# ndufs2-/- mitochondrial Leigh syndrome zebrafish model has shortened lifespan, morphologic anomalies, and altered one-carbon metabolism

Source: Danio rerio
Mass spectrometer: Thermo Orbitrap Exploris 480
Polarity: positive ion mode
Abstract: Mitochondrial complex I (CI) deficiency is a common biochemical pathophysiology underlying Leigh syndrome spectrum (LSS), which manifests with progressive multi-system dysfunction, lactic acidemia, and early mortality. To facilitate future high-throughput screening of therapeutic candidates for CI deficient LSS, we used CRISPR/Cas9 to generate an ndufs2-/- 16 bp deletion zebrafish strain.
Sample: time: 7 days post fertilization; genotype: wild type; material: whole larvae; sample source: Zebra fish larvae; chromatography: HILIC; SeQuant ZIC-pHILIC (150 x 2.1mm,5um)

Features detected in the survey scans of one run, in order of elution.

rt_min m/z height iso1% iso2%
1.78 512.363 1.1e5 - -
1.78 113.071 1.0e5 - -
1.80 279.094 3.5e5 - -
1.80 268.133 1.7e5 - -
1.83 864.624 3.4e5 61 -
1.83 583.256 1.5e5 - -
1.83 820.647 1.4e5 - -
1.83 763.533 1.4e5 - -
1.85 482.316 4.7e5 - -
1.85 549.300 2.9e5 - -
1.85 792.624 2.1e5 - -
1.85 628.539 2.0e5 - -
1.85 442.257 2.0e5 - -
1.85 904.593 1.7e5 45 -
1.85 858.527 1.7e5 - -
1.85 524.385 1.5e5 - -
1.85 170.097 1.1e5 - -
1.85 794.571 1.1e5 - -
1.85 695.360 1.1e5 - -
1.85 794.607 1.0e5 - -
1.85 97.040 9.8e4 - -
1.85 802.634 9.7e4 - -
1.85 81.619 8.4e4 - -
1.85 167.093 8.3e4 - -
1.88 302.197 3.7e5 - -
1.88 625.520 2.0e5 - -
1.88 89.619 1.5e5 - -
1.88 785.654 1.2e5 - -
1.90 819.643 5.4e5 - -
1.90 258.171 1.6e5 - -
1.90 760.564 1.4e5 - -
1.90 828.553 1.3e5 - -
1.90 816.624 1.2e5 - -
1.90 847.674 1.1e5 - -
1.92 275.069 2.2e5 - -
1.92 836.619 1.3e5 - -
1.92 292.205 8.3e4 - -
1.95 332.332 5.6e5 - -
1.95 637.307 1.2e5 - -
2.02 524.362 8.8e4 - -
2.04 185.165 7.9e5 - -
2.04 104.992 1.7e5 - -
2.07 358.208 1.6e5 - -
2.07 846.295 1.0e5 - -
2.07 117.102 7.7e4 - -
2.09 526.294 1.6e6 - -
2.09 535.300 1.8e5 - -
2.11 518.323 8.3e5 24 -
2.11 488.313 1.4e5 - -
2.11 547.358 1.2e5 - -
2.11 554.325 1.0e5 - -
2.11 864.577 9.1e4 - -
2.11 769.559 8.8e4 - -
2.16 490.292 1.1e5 - -
2.16 828.613 8.3e4 - -
2.19 200.184 1.0e5 - -
2.19 725.558 9.9e4 - -
2.19 498.258 8.5e4 - -
2.19 529.313 8.4e4 - -
2.19 237.124 8.2e4 - -
2.21 230.248 1.6e5 - -
2.21 496.329 1.4e5 - -
2.21 194.103 1.0e5 - -
2.23 332.332 3.0e5 - -
2.23 562.328 2.8e5 - -
2.23 108.056 1.3e5 - -
2.23 751.548 1.2e5 - -
2.23 738.508 1.0e5 - -
2.23 804.554 8.4e4 - -
2.23 284.332 8.3e4 - -
2.23 820.623 8.0e4 - -
2.26 112.112 1.6e6 - -
2.26 102.128 2.3e5 - -
2.26 193.002 1.1e5 - -
2.26 454.304 9.3e4 - -
2.26 156.139 7.4e4 - -
2.28 526.294 1.4e6 - -
2.28 534.297 6.8e5 - -
2.28 768.555 1.8e5 - -
2.28 267.186 1.2e5 - -
2.28 756.554 1.1e5 - -
2.28 270.149 1.1e5 - -
2.28 760.608 1.0e5 - -
2.28 772.527 9.0e4 - -
2.28 506.265 8.2e4 - -
2.31 186.124 1.8e5 - -
2.31 965.650 1.3e5 - -
2.31 794.561 1.2e5 - -
2.31 429.272 1.0e5 - -
2.31 461.265 8.3e4 - -
2.31 532.339 8.3e4 - -
2.31 548.312 8.1e4 - -
2.31 846.294 7.8e4 - -
2.31 837.622 7.6e4 - -
2.33 242.285 2.3e5 - -
2.33 734.562 1.0e5 - -
2.33 155.155 8.0e4 - -
2.33 163.133 7.5e4 - -
2.35 190.108 1.2e5 - -
2.35 214.253 1.2e5 - -
2.35 86.060 1.2e5 - -
2.35 162.113 1.2e5 - -
2.35 438.380 8.8e4 - -
2.38 212.176 7.7e5 14 -
2.38 217.155 4.8e5 - -
2.38 456.301 3.0e5 - -
2.38 749.532 2.7e5 - -
2.38 153.139 2.5e5 - -
2.38 766.540 1.9e5 - -
2.38 400.202 1.1e5 - -
2.38 250.988 9.8e4 - -
2.38 570.357 8.7e4 - -
2.38 887.566 8.6e4 - -
2.38 891.585 8.3e4 - -
2.38 136.062 8.2e4 - -
2.40 464.315 1.2e6 - -
2.40 478.330 1.3e5 - -
2.42 161.092 3.1e5 - -
2.42 496.353 1.6e5 - -
2.42 188.092 1.4e5 - -
2.42 920.620 1.2e5 - -
2.42 937.618 9.0e4 - -
2.45 148.097 2.2e5 - -
2.45 136.112 2.2e5 - -
2.47 707.429 1.2e5 - -
2.47 113.071 9.7e4 - -
2.47 859.531 9.6e4 - -
2.47 563.331 9.4e4 - -
2.47 767.543 9.3e4 - -
2.47 778.540 8.8e4 - -
2.47 980.605 8.4e4 - -
2.47 570.459 8.3e4 - -
2.47 770.571 8.0e4 - -
2.47 902.578 7.7e4 - -
2.47 499.349 7.4e4 - -
2.50 520.281 1.5e6 26 8
2.50 492.250 5.8e5 - -
2.50 765.527 3.6e5 - -
2.50 693.413 3.0e5 39 -
2.50 482.314 2.7e5 - -
2.50 147.077 2.6e5 - -
2.50 799.546 2.2e5 - -
2.50 302.306 2.0e5 - -
2.50 482.316 1.6e5 - -
2.50 303.212 1.4e5 - -
2.50 496.329 1.4e5 - -
2.50 119.126 1.3e5 - -
2.50 839.565 1.2e5 - -
2.50 947.648 1.1e5 - -
2.50 235.120 1.1e5 - -
2.50 740.524 1.1e5 - -
2.50 167.093 1.0e5 - -
2.50 304.213 9.1e4 - -
2.50 785.655 9.1e4 - -
2.50 564.250 8.7e4 - -
2.50 164.128 8.6e4 - -
2.50 971.675 8.0e4 - -
2.50 539.391 7.9e4 - -
2.50 725.558 7.7e4 - -
2.52 245.187 5.0e5 - -
2.52 115.123 4.4e5 - -
2.52 88.112 3.2e5 - -
2.52 750.545 1.7e5 - -
2.52 172.117 1.5e5 - -
2.52 122.097 1.4e5 - -
2.52 482.406 1.1e5 - -
2.52 188.129 9.1e4 - -
2.54 444.283 8.2e4 - -
2.57 150.055 4.5e5 - -
2.57 504.286 9.6e4 - -
2.59 158.082 4.0e5 - -
2.59 500.278 9.2e4 - -
2.62 514.232 1.1e5 - -
2.62 588.367 8.2e4 - -
2.64 146.981 1.4e5 - -
2.64 106.086 8.6e4 - -
2.64 212.165 8.4e4 - -
2.66 168.066 9.5e5 9 -
2.66 247.174 5.3e5 - -
2.66 212.092 9.0e4 - -
2.66 170.097 8.6e4 - -
2.66 172.134 8.2e4 - -
2.66 506.266 7.3e4 - -
2.69 526.294 1.2e6 - -
2.69 88.076 5.3e5 - -
2.69 176.092 5.0e5 - -
2.69 403.256 3.7e5 - -
2.69 144.982 2.8e5 - -
2.69 493.253 1.5e5 - -
2.69 263.140 1.4e5 - -
2.69 184.181 1.3e5 - -
2.69 665.382 1.3e5 - -
2.69 300.181 1.0e5 - -
2.69 300.202 8.1e4 - -
2.71 377.186 1.3e6 20 -
2.71 165.114 6.3e5 - -
2.71 798.543 4.4e5 - -
2.71 204.135 2.5e5 - -
2.71 99.055 2.4e5 - -
2.71 542.263 2.2e5 - -
2.71 166.108 1.9e5 - -
2.71 143.155 1.2e5 - -
2.71 563.287 1.1e5 - -
2.71 352.188 1.0e5 - -
2.71 816.650 9.8e4 - -
2.71 789.452 9.3e4 - -
2.71 399.168 9.0e4 - -
2.71 814.634 8.7e4 - -
2.71 778.576 8.1e4 - -
2.74 146.081 8.3e5 - -
2.74 90.091 5.0e5 - -
2.74 232.119 1.5e5 - -
2.74 844.527 1.2e5 - -
2.74 136.062 8.0e4 - -
2.76 482.316 2.1e5 - -
2.76 570.459 7.6e4 - -
2.78 263.143 4.0e5 - -
2.78 200.140 2.0e5 - -
2.78 143.082 1.8e5 - -
2.78 176.144 1.4e5 - -
2.78 100.076 1.3e5 - -
2.78 624.388 9.8e4 - -
2.78 163.123 9.8e4 - -
2.78 709.501 9.5e4 - -
2.78 346.234 7.5e4 - -
2.78 626.524 7.4e4 - -
2.81 295.166 3.9e5 - -
2.81 267.135 1.9e5 - -
2.81 95.061 1.2e5 - -
2.81 367.733 9.1e4 - -
2.81 310.223 7.8e4 - -
2.83 116.071 2.9e5 - -
2.83 128.071 2.1e5 - -
2.85 180.088 1.4e6 - -
2.85 526.294 8.9e5 - -
2.85 238.142 2.2e5 - -
2.85 207.018 1.0e5 - -
2.85 385.246 8.2e4 - -
2.85 379.182 7.8e4 - -
2.85 225.135 7.7e4 - -
2.88 166.098 2.7e5 - -
2.88 265.155 1.3e5 - -
2.90 336.193 1.0e5 - -
2.90 440.242 9.8e4 - -
2.90 87.055 7.9e4 - -
2.93 155.082 1.1e5 - -
2.93 415.142 1.1e5 - -
2.93 188.129 8.7e4 - -
2.93 251.186 7.8e4 - -
2.95 231.171 1.3e6 - -
2.97 359.230 3.5e5 - -
2.97 211.137 2.3e5 - -
3.00 318.203 4.1e5 18 -
3.00 310.202 1.5e5 - -
3.00 112.087 1.3e5 - -
3.00 168.077 1.2e5 - -
3.00 172.097 8.6e4 - -
3.00 106.086 8.2e4 - -
3.00 338.343 8.1e4 - -
3.00 399.168 8.0e4 - -
3.00 155.118 7.4e4 - -
3.02 208.118 3.6e5 - -
3.02 88.051 2.0e5 - -
3.02 181.092 1.3e5 - -
3.02 135.085 1.1e5 - -
3.02 314.182 9.8e4 - -
3.02 404.259 9.4e4 - -
3.02 115.087 7.8e4 - -
3.05 230.141 4.0e5 - -
3.05 290.161 3.2e5 - -
3.05 167.079 2.5e5 - -
3.05 486.293 2.4e5 - -
3.05 391.202 1.9e5 - -
3.05 162.059 1.2e5 - -
3.05 859.531 7.6e4 - -
3.07 100.087 1.8e5 - -
3.07 248.036 1.0e5 - -
3.07 167.155 8.0e4 - -
3.07 419.251 7.9e4 - -
3.09 83.061 2.4e5 - -
3.09 95.086 8.0e4 - -
3.12 174.128 2.2e5 - -
3.12 127.123 1.2e5 - -
3.14 734.571 1.4e6 - -
3.14 125.071 2.0e5 - -
3.14 194.118 1.3e5 - -
3.14 558.237 9.2e4 - -
3.14 231.125 8.1e4 - -
3.17 164.092 6.0e5 - -
3.17 100.112 2.7e5 - -
3.17 199.164 2.6e5 - -
3.17 145.097 2.0e5 - -
3.17 320.165 1.7e5 - -
3.17 207.160 1.4e5 - -
3.17 252.171 7.3e4 - -
3.21 254.160 8.4e4 - -
3.21 222.099 7.7e4 - -
3.24 180.088 1.3e6 - -
3.24 368.230 2.2e5 - -
3.24 142.087 1.4e5 - -
3.24 526.432 1.0e5 - -
3.24 737.403 9.4e4 - -
3.24 108.081 8.6e4 - -
3.26 210.080 6.1e5 11 -
3.26 226.181 1.9e5 - -
3.26 280.105 1.8e5 - -
3.26 114.055 1.1e5 - -
3.26 308.234 1.0e5 - -
3.26 212.165 8.2e4 - -
3.26 791.564 8.0e4 - -
3.28 162.076 1.0e6 7 -
3.28 228.233 1.3e5 - -
3.28 213.124 9.9e4 - -
3.31 144.066 1.2e6 8 -
3.31 111.056 2.6e5 - -
3.31 102.092 1.3e5 - -
3.31 213.095 8.8e4 - -
3.33 274.275 5.3e5 - -
3.33 289.176 4.3e5 - -
3.33 229.155 2.7e5 - -
3.33 207.125 1.5e5 - -
3.33 232.145 1.3e5 - -
3.33 252.110 1.2e5 - -
3.33 273.168 9.0e4 - -
3.33 117.102 7.4e4 - -
3.33 117.066 7.4e4 - -
3.36 104.071 5.5e5 - -
3.36 210.088 1.6e5 - -
3.36 217.105 1.5e5 - -
3.36 178.108 1.2e5 - -
3.36 155.155 7.5e4 - -
3.36 129.139 7.4e4 - -
3.40 139.123 3.4e5 - -
3.43 275.278 1.0e5 - -
3.43 183.053 8.5e4 - -
3.50 113.108 1.0e5 - -
3.50 214.100 9.2e4 - -
3.52 270.316 8.1e4 - -
3.54 192.087 1.3e5 - -
3.54 216.135 1.2e5 - -
3.54 213.095 9.1e4 - -
3.54 186.113 7.9e4 - -
3.54 161.092 7.8e4 - -
3.57 130.123 1.1e5 - -
3.59 345.214 1.5e5 - -
3.59 156.042 8.8e4 - -
3.59 482.337 8.2e4 - -
3.59 809.517 7.7e4 - -
3.59 156.139 7.6e4 - -
3.59 290.180 7.4e4 - -
3.62 266.139 6.1e5 15 -
3.62 214.091 4.1e5 - -
3.62 246.243 1.3e5 - -
3.62 500.342 1.0e5 - -
3.64 290.270 1.2e5 - -
3.64 194.154 9.7e4 - -
3.64 215.126 8.8e4 - -
3.64 141.114 7.7e4 - -
3.66 240.110 9.1e4 - -
3.69 89.071 1.2e6 - -
3.69 228.196 1.6e5 - -
3.69 139.051 1.4e5 - -
3.69 94.045 9.8e4 - -
3.69 274.188 9.6e4 - -
3.69 130.087 8.0e4 - -
3.69 789.452 7.6e4 - -
3.69 338.343 7.5e4 - -
3.71 232.174 1.8e5 - -
3.74 318.301 1.8e5 - -
3.74 114.893 1.0e5 - -
3.74 181.170 7.7e4 - -
3.76 153.064 2.4e5 - -
3.76 131.082 2.0e5 - -
3.76 258.171 7.8e4 - -
3.78 564.271 8.6e5 27 8
3.78 124.087 7.6e5 - -
3.78 234.078 5.7e5 7 -
3.78 377.146 2.8e5 - -
3.78 282.120 2.3e5 - -
3.78 183.150 1.3e5 - -
3.78 412.211 1.0e5 - -
3.81 222.063 1.2e6 9 -
3.81 202.181 1.1e6 12 -
3.81 250.052 8.6e5 - -
3.81 184.145 8.2e5 - -
3.81 332.219 5.8e5 19 -
3.81 114.092 3.7e5 - -
3.81 208.170 2.7e5 - -
3.81 316.224 2.3e5 - -
3.81 366.203 1.5e5 - -
3.81 265.004 1.5e5 - -
3.81 318.182 1.2e5 - -
3.81 364.191 7.7e4 - -
3.81 212.099 7.3e4 - -
3.83 157.134 6.2e5 10 -
3.83 260.019 2.4e5 - -
3.83 97.076 1.4e5 - -
3.83 244.045 1.3e5 - -
3.83 336.193 1.3e5 - -
3.85 249.127 5.0e5 - -
